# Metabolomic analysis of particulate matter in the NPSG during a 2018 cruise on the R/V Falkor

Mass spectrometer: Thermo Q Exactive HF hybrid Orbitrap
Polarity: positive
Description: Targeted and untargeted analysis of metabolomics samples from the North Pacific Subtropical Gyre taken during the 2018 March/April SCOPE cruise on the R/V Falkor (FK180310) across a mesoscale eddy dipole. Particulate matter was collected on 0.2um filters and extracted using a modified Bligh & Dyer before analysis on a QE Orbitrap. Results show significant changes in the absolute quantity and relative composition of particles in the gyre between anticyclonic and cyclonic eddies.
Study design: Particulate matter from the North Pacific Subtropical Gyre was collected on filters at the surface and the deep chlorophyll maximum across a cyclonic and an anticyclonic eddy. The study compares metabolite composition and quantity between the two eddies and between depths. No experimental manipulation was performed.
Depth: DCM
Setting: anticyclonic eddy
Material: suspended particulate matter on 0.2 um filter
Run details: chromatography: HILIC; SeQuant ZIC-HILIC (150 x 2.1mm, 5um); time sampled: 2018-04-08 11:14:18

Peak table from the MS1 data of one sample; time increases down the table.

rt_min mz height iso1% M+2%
11.94 173.117 4.4e4 - -
11.94 271.191 4.4e4 - -
11.94 142.002 4.2e4 - -
11.94 327.180 4.2e4 - -
11.94 247.961 4.2e4 - -
11.94 368.228 4.1e4 - -
11.94 422.239 3.9e4 - -
11.94 336.326 3.3e4 - -
11.96 123.007 6.0e4 - -
11.97 63.064 1.6e5 - -
11.97 273.170 4.1e4 - -
11.99 84.045 4.6e4 - -
11.99 117.103 4.4e4 - -
11.99 206.078 4.3e4 - -
11.99 243.207 3.4e4 - -
12.00 332.207 9.1e4 - -
12.02 352.233 7.6e4 - -
12.02 184.181 4.5e4 - -
12.02 352.980 4.1e4 - -
12.02 434.239 3.3e4 - -
12.04 376.197 4.5e4 - -
12.04 232.118 3.4e4 - -
12.05 124.084 1.4e5 - -
12.05 297.170 5.3e4 - -
12.05 143.055 4.4e4 - -
12.05 159.117 3.3e4 - -
12.07 172.133 7.1e4 - -
12.07 245.139 6.7e4 - -
12.07 299.149 5.8e4 - -
12.07 112.084 5.6e4 - -
12.07 332.170 5.1e4 - -
12.07 184.105 4.8e4 - -
12.07 300.181 4.2e4 - -
12.07 185.026 4.2e4 - -
12.07 184.057 4.1e4 - -
12.07 120.973 4.1e4 - -
12.07 126.092 4.1e4 - -
12.07 249.185 4.0e4 - -
12.07 267.977 3.6e4 - -
12.08 185.117 1.3e5 - -
12.08 253.965 6.0e4 - -
12.08 241.004 4.8e4 - -
12.08 190.957 4.6e4 - -
12.08 139.087 4.2e4 - -
12.08 294.155 4.1e4 - -
12.08 496.917 4.1e4 - -
12.08 313.165 4.0e4 - -
12.10 113.060 2.3e5 - -
12.10 239.985 7.8e4 - -
12.10 231.123 5.3e4 - -
12.10 214.108 3.9e4 - -
12.11 284.988 9.8e4 - -
12.11 313.144 6.7e4 - -
12.11 357.099 5.7e4 - -
12.11 223.987 5.0e4 - -
12.13 163.033 1.1e5 - -
12.13 295.191 4.3e4 - -
12.14 127.076 1.9e5 - -
12.14 170.118 1.8e5 - -
12.14 392.228 1.3e5 - -
12.14 126.066 1.0e5 - -
12.14 294.191 7.6e4 - -
12.14 273.133 6.5e4 - -
12.14 330.191 5.3e4 - -
12.14 287.149 5.0e4 - -
12.14 140.079 4.5e4 - -
12.14 130.050 4.3e4 - -
12.14 190.050 3.9e4 - -
12.16 84.012 1.6e5 - -
12.16 280.264 1.4e5 - -
12.16 131.070 9.2e4 - -
12.16 225.123 5.3e4 - -
12.16 143.082 5.2e4 - -
12.16 167.143 4.8e4 - -
12.16 153.102 4.7e4 - -
12.16 221.117 4.4e4 - -
12.16 130.933 4.3e4 - -
12.16 327.180 4.3e4 - -
12.17 119.069 4.2e4 - -
12.19 246.170 1.4e5 - -
12.19 364.197 7.2e4 - -
12.19 280.176 5.7e4 - -
12.19 396.037 4.3e4 - -
12.19 410.239 4.3e4 - -
12.19 96.089 4.1e4 - -
12.19 265.144 3.7e4 - -
12.19 161.133 3.5e4 - -
12.20 348.202 1.2e5 - -
12.20 135.117 7.7e4 - -
12.20 304.212 5.8e4 - -
12.20 113.096 5.2e4 - -
12.20 324.077 5.1e4 - -
12.22 306.191 1.9e5 - -
12.22 269.035 1.8e5 - -
12.22 362.217 1.6e5 - -
12.22 288.181 1.2e5 - -
12.22 169.050 8.8e4 - -
12.22 129.091 8.1e4 - -
12.22 142.123 6.8e4 - -
12.22 273.170 5.2e4 - -
12.22 153.127 5.1e4 - -
12.22 258.170 4.1e4 - -
12.22 285.133 3.8e4 - -
12.23 237.987 1.6e5 - -
12.23 301.165 8.9e4 - -
12.23 172.116 6.0e4 - -
12.23 360.238 5.4e4 - -
12.23 112.051 5.4e4 - -
12.23 106.066 4.8e4 - -
12.23 251.164 4.7e4 - -
12.23 278.212 4.1e4 - -
12.23 117.103 4.1e4 - -
12.23 128.107 4.0e4 - -
12.23 186.160 4.0e4 - -
12.23 259.118 3.9e4 - -
12.25 167.107 1.7e5 - -
12.25 151.123 9.2e4 - -
12.25 285.030 7.2e4 - -
12.25 328.978 6.9e4 - -
12.25 124.004 6.0e4 - -
12.25 151.148 5.9e4 - -
12.25 203.092 4.5e4 - -
12.25 84.081 4.2e4 - -
12.25 230.175 4.1e4 - -
12.26 318.191 2.3e5 - -
12.26 278.160 2.2e5 - -
12.26 234.134 1.6e5 - -
12.26 378.212 1.5e5 - -
12.26 99.081 1.3e5 - -
12.26 105.070 1.2e5 - -
12.26 101.026 8.1e4 - -
12.26 266.160 5.7e4 - -
12.26 272.186 5.5e4 - -
12.26 179.143 5.2e4 - -
12.26 175.112 5.1e4 - -
12.26 286.165 5.0e4 - -
12.26 220.118 4.7e4 - -
12.26 271.190 4.4e4 - -
12.26 368.228 4.4e4 - -
12.26 249.185 4.3e4 - -
12.26 344.207 4.0e4 - -
12.26 434.239 3.8e4 - -
12.26 422.239 3.8e4 - -
12.28 171.102 2.4e5 - -
12.28 188.128 1.5e5 - -
12.28 350.217 1.2e5 - -
12.28 98.995 6.7e4 - -
12.28 152.047 5.9e4 - -
12.28 350.181 5.3e4 - -
12.28 160.097 4.5e4 - -
12.28 243.159 4.2e4 - -
12.29 207.138 5.4e4 - -
12.29 228.131 4.8e4 - -
12.29 279.159 4.3e4 - -
12.29 232.118 4.2e4 - -
12.29 163.133 3.8e4 - -
12.31 94.546 2.3e5 - -
12.31 241.004 4.3e4 - -
12.31 243.207 3.9e4 - -
12.32 143.067 7.5e4 - -
12.32 122.072 7.2e4 - -
12.32 214.974 5.8e4 - -
12.32 154.005 5.5e4 - -
12.32 87.056 5.2e4 - -
12.32 206.078 3.9e4 - -
12.32 126.091 3.6e4 - -
12.34 262.165 1.9e5 - -
12.34 226.107 5.3e4 - -
12.34 190.050 5.3e4 - -
12.34 219.989 4.4e4 - -
12.34 183.113 4.1e4 - -
12.35 335.189 4.9e4 - -
12.35 116.119 4.7e4 - -
12.38 96.089 4.6e4 - -
12.40 366.212 6.3e4 - -
12.40 159.117 4.2e4 - -
12.41 125.060 1.9e5 - -
12.41 297.049 5.7e4 - -
12.41 190.957 4.9e4 - -
12.41 172.116 4.9e4 - -
12.41 127.112 4.6e4 - -
12.41 83.086 4.0e4 - -
12.41 310.186 3.7e4 - -
12.41 115.557 3.7e4 - -
12.41 352.980 3.6e4 - -
12.43 143.011 1.5e5 - -
12.43 151.112 1.2e5 - -
12.43 167.047 1.2e5 - -
12.43 215.164 9.8e4 - -
12.43 197.154 8.2e4 - -
12.43 120.973 5.2e4 - -
12.43 279.159 5.1e4 - -
12.43 207.102 5.0e4 - -
12.43 346.186 4.8e4 - -
12.43 402.249 4.0e4 - -
12.43 330.191 3.8e4 - -
12.44 364.233 1.3e5 - -
12.44 187.097 9.9e4 - -
12.44 251.128 6.4e4 - -
12.44 238.988 6.4e4 - -
